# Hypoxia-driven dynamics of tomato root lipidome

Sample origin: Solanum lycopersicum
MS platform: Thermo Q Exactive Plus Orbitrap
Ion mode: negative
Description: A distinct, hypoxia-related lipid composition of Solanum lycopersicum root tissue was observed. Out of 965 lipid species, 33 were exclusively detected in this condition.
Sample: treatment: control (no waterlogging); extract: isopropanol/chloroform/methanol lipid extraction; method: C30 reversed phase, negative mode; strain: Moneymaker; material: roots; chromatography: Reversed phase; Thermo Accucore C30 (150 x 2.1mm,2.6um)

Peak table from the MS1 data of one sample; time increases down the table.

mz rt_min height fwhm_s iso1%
539.1099 1.44 7.4e4 21 -
303.8985 1.47 4.8e5 34 22
239.0670 1.47 1.5e5 24 -
302.1692 1.47 5.8e4 14 -
197.8559 1.47 5.5e4 24 -
265.2887 1.47 5.3e4 14 -
237.1494 1.50 4.0e5 19 14
359.2077 1.50 2.9e5 24 -
660.3425 1.50 2.4e5 16 31
115.9150 1.50 1.1e5 22 -
226.9781 1.50 1.1e5 22 -
287.9036 1.50 1.0e5 19 -
258.0568 1.50 9.9e4 18 -
179.8915 1.50 9.3e4 37 -
144.9161 1.50 8.4e4 16 -
256.9062 1.50 8.0e4 24 -
257.0486 1.52 5.1e5 18 10
365.0731 1.52 5.5e4 14 -
286.0514 1.55 1.6e5 16 -
200.8508 1.58 1.3e5 29 -
163.8963 1.60 1.2e5 26 -
315.2540 1.60 1.2e5 34 -
174.9254 1.60 7.8e4 26 -
417.8757 1.60 7.4e4 29 -
415.3179 1.60 7.4e4 21 -
213.9182 1.60 7.2e4 26 -
241.9134 1.60 6.5e4 26 -
228.9938 1.60 6.2e4 78 -
190.9276 1.63 2.3e5 131 -
160.9345 1.63 2.1e5 241 -
257.9085 1.63 1.9e5 27 -
178.9769 1.63 1.3e5 40 -
144.9162 1.63 1.1e5 22 -
148.9379 1.63 1.0e5 83 -
154.9731 1.63 9.0e4 32 -
156.8938 1.63 8.2e4 35 -
267.1967 1.63 8.1e4 18 -
112.0026 1.63 5.3e4 54 -
101.9227 1.66 1.5e5 472 -
146.9376 1.66 1.0e5 158 -
249.9781 1.66 9.0e4 89 -
481.2023 1.66 8.4e4 18 -
540.1172 1.66 7.8e4 24 -
225.8970 1.66 6.3e4 13 -
353.2005 1.68 3.9e5 29 -
421.2267 1.68 3.6e5 13 27
180.9726 1.68 3.0e5 37 -
395.1905 1.68 2.8e5 27 -
206.9721 1.68 2.5e5 249 -
334.1658 1.68 2.1e5 27 27
216.8533 1.68 1.7e5 294 -
441.1768 1.68 1.3e5 11 30
277.1446 1.68 9.0e4 24 -
152.9774 1.68 7.3e4 29 -
171.1381 1.68 6.3e4 16 -
395.1713 1.68 5.8e4 14 -
271.0645 1.71 3.3e5 18 -
235.9259 1.71 3.2e5 211 -
234.1578 1.71 2.9e5 21 -
160.9173 1.71 1.7e5 26 -
297.1708 1.71 1.5e5 22 -
115.9594 1.71 1.5e5 19 -
351.0906 1.71 1.4e5 21 -
314.9679 1.71 1.4e5 24 -
229.1806 1.71 9.8e4 32 -
215.8455 1.71 9.7e4 29 -
343.8525 1.71 8.9e4 21 -
332.8266 1.71 8.6e4 32 -
442.1983 1.71 8.4e4 26 -
555.1532 1.71 6.7e4 10 -
230.9555 1.71 5.8e4 16 -
159.9381 1.71 5.7e4 32 -
244.8486 1.71 5.7e4 34 -
360.2110 1.71 5.6e4 13 -
256.9551 1.71 5.6e4 14 -
115.9606 1.74 1.3e5 30 -
413.0506 1.74 6.6e4 21 -
131.9144 1.76 3.7e5 206 -
507.2728 1.76 9.3e4 32 -
198.9215 1.76 6.3e4 126 -
144.9586 1.76 5.6e4 22 -
279.1635 1.76 5.5e4 11 -
474.2626 1.79 4.7e5 29 27
146.9207 1.79 3.1e5 328 -
316.0620 1.79 2.5e5 18 12
134.9206 1.79 2.1e5 261 -
158.9813 1.79 1.1e5 26 -
221.1543 1.82 3.7e5 19 19
130.9277 1.82 3.7e5 43 -
397.2265 1.82 1.9e5 13 26
144.9174 1.82 9.6e4 40 -
243.1964 1.82 6.8e4 27 -
106.9170 1.82 6.6e4 29 -
281.1760 1.82 6.4e4 21 -
147.9201 1.84 2.5e5 402 -
115.8785 1.84 1.6e5 10 -
158.9109 1.84 9.5e4 13 -
112.9807 1.84 9.3e4 35 -
112.9460 1.84 9.3e4 16 -
144.8669 1.84 8.7e4 16 -
351.1848 1.84 8.1e4 14 -
158.9801 1.84 7.3e4 22 -
116.8871 1.84 5.9e4 21 -
158.9652 1.84 5.4e4 13 -
145.9256 1.87 2.1e5 241 -
295.2278 1.87 1.6e5 28 22
375.1848 1.87 1.3e5 10 -
158.9675 1.87 1.3e5 22 -
441.2527 1.87 1.1e5 10 -
158.9087 1.87 9.8e4 18 -
595.2889 1.87 9.5e4 19 28
423.2755 1.87 8.8e4 11 -
380.0932 1.87 6.5e4 19 -
102.9305 1.90 1.8e5 162 -
326.1878 1.90 1.6e5 36 -
115.9154 1.90 1.6e5 27 -
249.1494 1.90 1.5e5 16 22
291.1605 1.90 1.5e5 21 21
144.9164 1.90 1.0e5 44 -
299.2229 1.90 5.6e4 32 -
358.9764 1.92 2.2e5 24 21
146.9266 1.92 1.8e5 323 -
115.9228 1.92 1.4e5 35 -
159.0389 1.92 9.9e4 26 -
144.9794 1.92 9.6e4 44 -
112.9801 1.92 9.6e4 22 -
144.9271 1.92 7.9e4 42 -
116.9685 1.92 7.7e4 37 -
520.2681 1.92 6.3e4 16 -
312.9710 1.95 1.3e5 22 20
362.9706 1.95 7.4e4 22 -
512.2991 1.95 6.9e4 26 -
360.9735 1.98 2.6e5 24 -
354.2038 1.98 7.6e4 29 -
424.2471 1.98 7.0e4 21 -
116.9237 2.00 8.8e4 51 -
112.9977 2.08 5.2e4 28 -
559.3127 2.16 9.2e4 19 26
418.8764 2.16 6.1e4 27 -
293.2123 2.21 1.5e5 70 -
112.9802 2.21 8.6e4 30 -
112.9808 2.21 7.7e4 19 -
723.3811 2.21 6.3e4 17 -
724.3850 2.21 5.7e4 6 -
191.9187 2.21 5.7e4 75 -
293.1964 2.21 5.3e4 12 -
115.9608 2.24 8.6e4 19 -
450.2627 2.26 7.2e4 30 22
158.8921 2.26 5.5e4 46 -
526.3150 2.29 3.9e5 30 30
144.8653 2.29 8.4e4 44 -
277.1445 2.29 7.2e4 23 -
144.9780 2.37 7.6e4 29 -
529.3025 2.37 6.8e4 22 -
438.2627 2.39 4.7e5 23 23
250.1448 2.39 3.8e5 25 19
113.0230 2.39 1.5e5 11 -
174.9254 2.39 1.4e5 117 -
667.0626 2.39 1.3e5 49 -
129.9351 2.39 1.1e5 30 -
160.8916 2.39 9.8e4 33 -
127.0388 2.39 7.2e4 43 -
293.1760 2.42 4.2e5 95 -
287.9037 2.45 9.1e4 56 -
388.2705 2.45 7.8e4 23 -
571.2889 2.50 5.2e5 22 33
146.9222 2.50 3.4e5 323 -
196.9212 2.53 1.3e5 531 -
115.9152 2.53 1.2e5 50 -
201.8584 2.53 1.1e5 62 -
548.2995 2.55 5.3e4 31 -
259.9007 2.58 1.9e5 62 11
148.9177 2.58 1.9e5 606 -
383.1866 2.58 1.5e5 29 -
417.8758 2.58 1.3e5 56 -
269.2124 2.60 1.5e5 35 -
256.9062 2.60 1.1e5 62 -
160.8916 2.60 9.6e4 13 -
293.8699 2.60 6.7e4 48 -
496.2684 2.60 5.8e4 15 -
260.8992 2.60 5.6e4 67 -
144.9164 2.65 9.0e4 38 -
244.8486 2.65 6.8e4 32 -
294.1793 2.67 8.6e4 38 -
433.2360 2.70 1.2e5 49 -
151.9878 2.72 9.9e4 147 -
505.3020 2.72 9.0e4 14 34
319.2313 2.75 3.3e5 30 18
147.9259 2.78 6.6e4 72 -
483.2730 2.83 4.2e5 31 24
561.3283 2.83 9.1e4 16 27
339.2000 2.85 5.2e5 35 23
337.2058 2.85 2.5e5 13 15
443.3493 2.85 6.1e4 13 -
344.0934 2.88 1.7e5 20 -
480.2732 2.88 9.4e4 11 28
112.9803 2.88 7.9e4 28 -
578.3464 2.91 1.1e5 28 -
299.0957 2.91 1.1e5 20 -
328.0985 2.91 8.7e4 19 -
